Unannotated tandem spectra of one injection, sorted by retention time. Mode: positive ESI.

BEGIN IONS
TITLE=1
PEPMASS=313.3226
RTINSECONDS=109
109.068 316
123.158 320
193.946 240
239.202 484
257.239 999
258.289 162
283.820 159
290.960 163
294.214 636
310.951 187
END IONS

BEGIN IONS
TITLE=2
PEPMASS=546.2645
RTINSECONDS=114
202.050 52
204.021 999
205.036 63
260.056 551
261.047 82
308.202 69
427.137 101
429.238 130
528.158 95
529.228 127
END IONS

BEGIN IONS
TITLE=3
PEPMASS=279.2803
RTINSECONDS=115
177.131 190
179.975 443
208.143 224
215.099 213
219.049 999
220.028 315
236.967 222
237.933 256
259.935 201
261.136 535
END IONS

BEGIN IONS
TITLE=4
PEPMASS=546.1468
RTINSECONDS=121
201.957 151
203.968 999
260.041 584
428.020 165
429.321 175
459.933 150
481.922 125
484.038 151
528.206 265
529.169 208
END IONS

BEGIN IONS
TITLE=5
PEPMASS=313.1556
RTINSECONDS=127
109.114 999
123.134 858
143.147 313
151.116 339
183.196 399
203.116 319
239.212 340
257.216 982
293.941 255
295.068 290
END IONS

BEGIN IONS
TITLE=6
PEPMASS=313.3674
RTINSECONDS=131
103.093 425
122.988 325
173.178 223
251.039 189
253.882 192
254.308 218
257.210 999
294.171 435
296.017 259
297.062 545
END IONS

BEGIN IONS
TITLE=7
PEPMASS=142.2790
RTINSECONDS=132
114.038 402
123.892 440
125.167 330
125.958 999
END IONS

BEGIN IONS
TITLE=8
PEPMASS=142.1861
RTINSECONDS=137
113.949 148
124.897 999
125.193 222
128.892 189
END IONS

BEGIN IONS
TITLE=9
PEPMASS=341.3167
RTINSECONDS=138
108.022 398
109.126 999
111.146 286
123.144 530
217.241 304
285.137 385
293.933 391
295.016 283
307.022 389
323.923 324
END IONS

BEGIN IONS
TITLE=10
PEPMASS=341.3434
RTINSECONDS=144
109.086 495
123.132 433
238.928 439
282.050 350
285.190 999
296.941 527
298.116 504
316.958 536
322.859 533
327.116 336
END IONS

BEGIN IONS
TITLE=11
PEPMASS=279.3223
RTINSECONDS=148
121.142 210
150.107 159
179.994 999
197.928 199
208.155 169
219.036 592
219.946 168
234.960 169
245.205 266
261.173 741
END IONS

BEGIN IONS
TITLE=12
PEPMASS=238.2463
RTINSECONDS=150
118.011 141
147.120 86
189.109 83
191.109 139
191.959 109
194.930 76
206.071 999
207.015 75
219.088 95
221.104 72
END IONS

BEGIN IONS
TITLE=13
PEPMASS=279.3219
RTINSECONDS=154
180.062 999
201.010 317
219.016 887
220.017 272
234.985 409
243.143 381
245.154 226
257.241 213
261.096 513
262.114 297
END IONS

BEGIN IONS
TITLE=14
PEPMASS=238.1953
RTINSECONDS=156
107.105 65
118.084 203
120.022 77
192.128 84
192.994 86
206.066 999
219.157 289
220.993 60
222.084 52
235.897 60
END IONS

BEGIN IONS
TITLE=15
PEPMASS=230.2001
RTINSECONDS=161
128.030 149
156.062 91
170.089 999
171.019 52
184.131 48
186.987 44
197.764 85
198.039 42
199.036 45
212.057 130
END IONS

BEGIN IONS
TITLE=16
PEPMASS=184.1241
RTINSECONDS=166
124.105 106
125.010 31
128.042 256
142.090 999
143.075 23
156.053 12
159.804 11
163.871 31
166.101 23
169.117 12
END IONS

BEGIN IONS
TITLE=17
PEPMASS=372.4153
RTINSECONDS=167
245.023 172
273.032 255
299.119 999
300.076 158
324.065 180
331.100 114
342.109 990
343.117 164
355.118 900
356.108 208
END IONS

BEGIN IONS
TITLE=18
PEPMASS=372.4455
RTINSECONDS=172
245.053 144
272.991 139
299.062 760
300.053 162
309.071 114
331.193 159
342.134 622
353.135 187
355.168 999
356.111 221
END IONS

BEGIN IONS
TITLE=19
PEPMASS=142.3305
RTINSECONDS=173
100.116 999
124.991 893
END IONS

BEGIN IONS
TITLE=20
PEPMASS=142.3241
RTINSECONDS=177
101.083 999
124.958 975
END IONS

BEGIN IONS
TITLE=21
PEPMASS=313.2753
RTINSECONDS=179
109.047 822
227.835 480
239.138 570
253.982 516
257.214 863
268.028 999
277.209 431
294.173 405
295.068 826
295.842 468
END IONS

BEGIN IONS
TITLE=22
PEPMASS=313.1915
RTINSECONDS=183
109.139 480
239.164 225
255.032 200
267.986 999
269.949 300
283.803 228
286.863 311
287.290 309
292.784 220
296.956 222
END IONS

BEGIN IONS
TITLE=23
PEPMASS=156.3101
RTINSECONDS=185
112.985 346
124.116 999
125.135 308
137.907 910
END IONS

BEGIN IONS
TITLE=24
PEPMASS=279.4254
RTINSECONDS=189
148.993 246
180.053 999
189.983 202
201.005 255
219.072 414
222.025 423
224.836 219
234.933 341
261.099 301
262.171 216
END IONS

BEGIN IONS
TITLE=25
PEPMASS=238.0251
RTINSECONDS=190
118.050 208
121.116 94
133.106 96
178.033 111
191.936 57
206.039 999
207.111 67
218.004 95
219.041 145
221.205 87
END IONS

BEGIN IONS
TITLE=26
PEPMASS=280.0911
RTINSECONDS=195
112.124 110
148.040 492
149.090 153
180.068 688
219.062 245
222.035 999
245.180 190
261.080 188
262.032 151
263.170 145
END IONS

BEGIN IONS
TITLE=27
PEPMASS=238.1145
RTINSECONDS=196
118.026 181
161.022 139
190.959 83
192.070 83
195.943 117
206.019 999
207.027 111
219.139 346
220.242 152
221.009 98
END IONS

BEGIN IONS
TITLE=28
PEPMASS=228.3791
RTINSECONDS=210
118.073 933
128.077 111
170.104 513
185.077 183
186.908 107
209.104 349
210.175 999
211.059 177
212.051 132
218.848 134
END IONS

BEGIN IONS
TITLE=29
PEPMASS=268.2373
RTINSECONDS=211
126.100 449
188.994 458
204.960 284
207.005 351
209.972 999
210.984 334
215.087 236
244.823 251
249.147 631
251.101 435
END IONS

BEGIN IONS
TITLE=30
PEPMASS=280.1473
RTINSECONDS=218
179.070 243
180.055 999
201.026 203
218.975 361
220.034 298
222.027 232
234.927 184
245.124 282
261.093 369
262.041 409
END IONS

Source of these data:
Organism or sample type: Fungi
Instrument: amaZon X
Preparation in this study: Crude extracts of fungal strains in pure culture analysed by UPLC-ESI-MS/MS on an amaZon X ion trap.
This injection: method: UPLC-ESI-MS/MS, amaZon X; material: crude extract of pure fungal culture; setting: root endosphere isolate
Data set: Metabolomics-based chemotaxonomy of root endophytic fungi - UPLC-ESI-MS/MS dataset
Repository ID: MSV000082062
